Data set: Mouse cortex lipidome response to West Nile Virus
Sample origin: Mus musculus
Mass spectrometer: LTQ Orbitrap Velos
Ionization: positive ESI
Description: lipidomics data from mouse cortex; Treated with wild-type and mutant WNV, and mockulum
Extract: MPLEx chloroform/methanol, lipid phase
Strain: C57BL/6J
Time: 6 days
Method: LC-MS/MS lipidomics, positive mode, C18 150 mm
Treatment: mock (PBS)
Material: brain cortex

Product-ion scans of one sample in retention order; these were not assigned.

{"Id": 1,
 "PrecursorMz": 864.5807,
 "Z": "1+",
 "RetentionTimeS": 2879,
 "data": [[846.7863, 56], [832.5931, 31], [808.6160, 69], [806.5266, 58], [804.5138, 33], [784.6506, 100], [763.5525, 25], [681.6289, 19], [679.5422, 23], [678.6179, 72], [653.2755, 19], [607.6219, 81], [596.5318, 19], [552.6013, 20], [507.4478, 21], [480.3872, 45], [400.3198, 37], [385.7609, 18], [373.0057, 20], [324.3239, 25], [268.9902, 13], [258.1568, 18]]}

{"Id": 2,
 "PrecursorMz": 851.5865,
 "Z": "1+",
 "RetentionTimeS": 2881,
 "data": [[851.5858, 84], [833.7216, 100], [818.8761, 4], [806.6487, 10], [772.9072, 5], [753.5991, 9], [732.7743, 22], [729.7506, 9], [728.6115, 4], [710.6399, 4], [666.7124, 28], [607.5853, 39], [569.7399, 6], [566.5594, 6], [385.2910, 5], [324.3515, 15], [184.0098, 17]]}

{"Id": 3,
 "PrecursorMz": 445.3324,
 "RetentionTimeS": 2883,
 "data": [[429.2776, 16], [428.3740, 100], [362.2991, 55], [306.3804, 5], [240.2195, 4], [206.0078, 25], [170.0464, 8]]}

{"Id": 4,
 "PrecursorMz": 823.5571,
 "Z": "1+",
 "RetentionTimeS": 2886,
 "data": [[805.2140, 100], [799.6818, 38], [791.7272, 23], [743.5503, 30], [736.5520, 10], [725.3494, 7], [711.4727, 15], [697.5875, 24], [661.4214, 16], [628.5171, 18], [614.1362, 54], [585.3453, 7], [507.3741, 21], [495.4995, 26], [465.2067, 9], [432.2180, 14]]}

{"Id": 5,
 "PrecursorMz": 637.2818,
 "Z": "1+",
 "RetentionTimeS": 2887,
 "data": [[637.2864, 100], [581.2408, 2], [525.1774, 1], [449.1302, 19], [393.0649, 1], [371.0459, 16], [369.1638, 1], [311.0860, 1], [260.9738, 1], [197.0028, 1], [189.1633, 1], [147.1165, 2], [99.0261, 4]]}

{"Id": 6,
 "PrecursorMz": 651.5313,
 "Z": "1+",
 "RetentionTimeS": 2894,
 "data": [[651.5262, 75], [367.3365, 15], [341.2942, 100], [311.2922, 6], [267.1970, 10], [241.0931, 6], [225.1420, 8], [223.1432, 6], [213.1525, 10], [211.0895, 6], [201.1806, 9], [199.1657, 6], [195.0728, 9], [183.1188, 7], [181.1025, 8], [171.0953, 11], [169.1337, 11], [161.1142, 7], [159.0963, 6], [157.1178, 6], [145.0703, 6], [143.0795, 9]]}

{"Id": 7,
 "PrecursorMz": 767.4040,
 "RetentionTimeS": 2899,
 "data": [[643.6927, 5], [626.6807, 100], [342.3763, 5], [268.2366, 13]]}

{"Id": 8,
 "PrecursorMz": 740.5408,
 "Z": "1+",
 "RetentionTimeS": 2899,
 "data": [[724.3945, 100], [723.2052, 15], [706.3164, 7], [696.3877, 32], [682.5181, 7], [648.6494, 5], [600.6003, 6], [579.5979, 6], [578.6798, 6], [561.6998, 11], [560.6285, 21], [552.5449, 14], [365.3357, 7]]}

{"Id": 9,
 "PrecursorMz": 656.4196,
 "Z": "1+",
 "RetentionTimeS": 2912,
 "data": [[555.3012, 12], [499.2384, 100], [443.1763, 21]]}

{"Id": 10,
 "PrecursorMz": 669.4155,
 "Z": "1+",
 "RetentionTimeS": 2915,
 "data": [[667.7134, 24], [651.6370, 43], [625.7589, 10], [624.1573, 30], [612.6727, 14], [611.4481, 100], [606.6730, 17], [603.7814, 7], [539.5887, 17], [538.4365, 18], [477.5520, 12], [424.3800, 28], [409.0656, 18], [399.3603, 25], [385.2081, 36], [384.2455, 7], [329.3541, 9], [231.1351, 9], [215.1429, 6], [191.2132, 15], [142.9480, 19]]}

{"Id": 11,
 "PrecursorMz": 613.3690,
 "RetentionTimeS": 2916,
 "data": [[613.3699, 11], [557.3076, 62], [556.3048, 13], [501.2451, 100], [500.2424, 48], [499.2394, 5], [445.1827, 5]]}

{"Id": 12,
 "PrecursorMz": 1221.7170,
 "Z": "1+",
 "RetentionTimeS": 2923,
 "data": [[1203.8219, 5], [1065.8307, 8], [818.9685, 8], [611.4327, 100], [570.1394, 13], [557.2031, 8], [555.4144, 46], [499.3090, 33], [443.2762, 17], [397.3848, 5]]}

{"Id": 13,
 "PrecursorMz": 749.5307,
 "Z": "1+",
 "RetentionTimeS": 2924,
 "data": [[499.2188, 4], [367.2643, 5], [341.3040, 6], [311.2368, 12], [199.1465, 4], [185.0763, 10], [184.0728, 100], [117.0698, 5], [104.1065, 5], [95.0849, 5], [93.0696, 5]]}

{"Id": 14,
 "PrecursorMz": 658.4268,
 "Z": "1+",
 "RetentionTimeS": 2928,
 "data": [[557.3073, 23], [556.3035, 7], [501.2450, 100], [500.2422, 64], [499.2390, 9], [445.1823, 13], [444.1793, 12]]}

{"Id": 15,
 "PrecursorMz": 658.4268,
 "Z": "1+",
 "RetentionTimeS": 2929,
 "data": [[613.4899, 100], [612.5248, 7], [368.4256, 6], [340.9146, 6], [321.0818, 5], [219.1028, 6], [141.0818, 5]]}

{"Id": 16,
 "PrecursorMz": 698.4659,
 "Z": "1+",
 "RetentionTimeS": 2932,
 "data": [[555.2924, 5], [499.2373, 17], [387.1916, 28], [331.1294, 100], [231.0775, 4]]}

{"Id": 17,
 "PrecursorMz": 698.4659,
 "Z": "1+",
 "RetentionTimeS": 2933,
 "data": [[680.5974, 100], [656.7256, 25], [653.6340, 95], [650.5090, 13], [611.3732, 11], [556.4103, 11], [513.4601, 24], [469.3743, 46], [421.4623, 17], [413.2339, 10], [357.2102, 32], [321.2907, 22], [316.0699, 34], [312.3604, 11], [271.2812, 38], [157.1346, 12]]}

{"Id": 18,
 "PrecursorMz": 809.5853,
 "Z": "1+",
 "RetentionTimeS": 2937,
 "data": [[186.0773, 19], [185.0766, 28], [184.0730, 100]]}

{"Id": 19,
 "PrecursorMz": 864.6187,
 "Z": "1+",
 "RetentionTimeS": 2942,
 "data": [[767.6683, 49], [764.5437, 100], [755.4502, 66], [680.3301, 29], [679.4530, 70], [661.4966, 36], [651.3545, 20], [599.3506, 68], [577.5793, 53], [525.5820, 17], [467.3277, 29], [322.0542, 45], [183.9947, 28]]}

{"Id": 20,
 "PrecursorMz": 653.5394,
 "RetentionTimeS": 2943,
 "data": [[369.2664, 11], [368.2661, 16], [367.2934, 8], [343.3003, 52], [342.3051, 100], [341.2718, 69], [268.2039, 8], [267.1775, 11], [213.1005, 9], [211.0598, 9], [199.1100, 10], [197.0780, 11], [185.1418, 8], [183.1211, 13], [173.0613, 9], [172.0611, 10], [171.0355, 12], [169.0251, 9], [159.0561, 10], [157.0342, 9], [145.0390, 10], [143.0730, 8]]}

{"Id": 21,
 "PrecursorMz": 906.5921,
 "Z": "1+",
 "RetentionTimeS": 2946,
 "data": [[888.5396, 44], [851.5388, 17], [848.6366, 93], [847.0115, 22], [819.7819, 27], [813.8881, 17], [807.7977, 17], [806.3027, 55], [765.6172, 16], [744.7847, 26], [722.7102, 22], [721.6155, 54], [699.6749, 18], [651.6028, 100], [623.5145, 18], [565.2649, 16], [522.4368, 30], [513.4392, 21], [429.1063, 31], [386.3437, 20], [341.0149, 26], [284.3269, 15]]}

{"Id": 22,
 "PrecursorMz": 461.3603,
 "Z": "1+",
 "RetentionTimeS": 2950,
 "data": [[444.4218, 22], [433.4305, 47], [376.8014, 12], [353.3032, 26], [321.3116, 100], [303.2990, 54], [289.2261, 72], [141.1060, 39]]}

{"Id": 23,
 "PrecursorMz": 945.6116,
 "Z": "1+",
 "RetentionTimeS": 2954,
 "data": [[927.8368, 14], [926.7972, 6], [909.0400, 4], [859.5986, 4], [858.6290, 15], [805.3440, 4], [804.5642, 6], [761.3141, 7], [760.5123, 100], [759.4429, 7], [652.7003, 4], [334.2170, 9]]}

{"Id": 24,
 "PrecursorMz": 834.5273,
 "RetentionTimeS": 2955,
 "data": [[816.6564, 30], [790.3365, 9], [789.7034, 17], [747.4469, 6], [736.7269, 39], [714.4291, 6], [673.6542, 7], [652.6063, 13], [650.6128, 6], [649.5238, 100], [648.7781, 7], [620.5933, 7], [568.4286, 5], [549.3082, 12], [395.3922, 5], [365.2575, 6], [342.3375, 6], [262.2145, 6], [184.0495, 7]]}

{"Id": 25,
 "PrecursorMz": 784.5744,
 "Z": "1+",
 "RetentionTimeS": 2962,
 "data": [[766.7805, 5], [723.5608, 5], [686.7096, 8], [643.4912, 17], [186.0492, 12], [185.0137, 26], [183.9827, 100]]}

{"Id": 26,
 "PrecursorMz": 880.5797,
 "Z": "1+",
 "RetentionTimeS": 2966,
 "data": [[822.7119, 21], [793.5682, 7], [697.6205, 5], [695.6101, 11], [570.3483, 6], [183.9421, 100]]}

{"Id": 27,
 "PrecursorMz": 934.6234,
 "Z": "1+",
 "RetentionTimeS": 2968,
 "data": [[629.6295, 100], [628.6207, 35], [627.6508, 26]]}

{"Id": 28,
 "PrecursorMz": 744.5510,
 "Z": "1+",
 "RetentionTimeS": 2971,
 "data": [[744.5443, 17], [726.5349, 7], [183.9931, 100]]}

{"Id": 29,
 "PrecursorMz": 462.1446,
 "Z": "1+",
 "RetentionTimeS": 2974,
 "data": [[430.0875, 13], [360.0279, 100], [359.0276, 37], [342.0176, 43], [341.0152, 19], [311.7620, 4], [226.0427, 6], [225.0421, 5], [223.0614, 4], [184.0729, 4], [167.0556, 9], [150.0430, 5], [149.0445, 30], [121.9876, 4], [95.0851, 6]]}

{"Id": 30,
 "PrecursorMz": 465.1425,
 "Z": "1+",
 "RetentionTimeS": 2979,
 "data": [[448.2451, 67], [446.4407, 67], [405.3258, 28], [394.2476, 26], [393.4729, 100], [367.2717, 11], [320.2816, 20], [311.2506, 29], [280.2868, 28], [269.2266, 26], [268.2623, 20], [225.1564, 15], [221.1728, 14], [196.0247, 34], [167.1163, 14], [150.0554, 37], [122.9369, 16], [107.0758, 9]]}
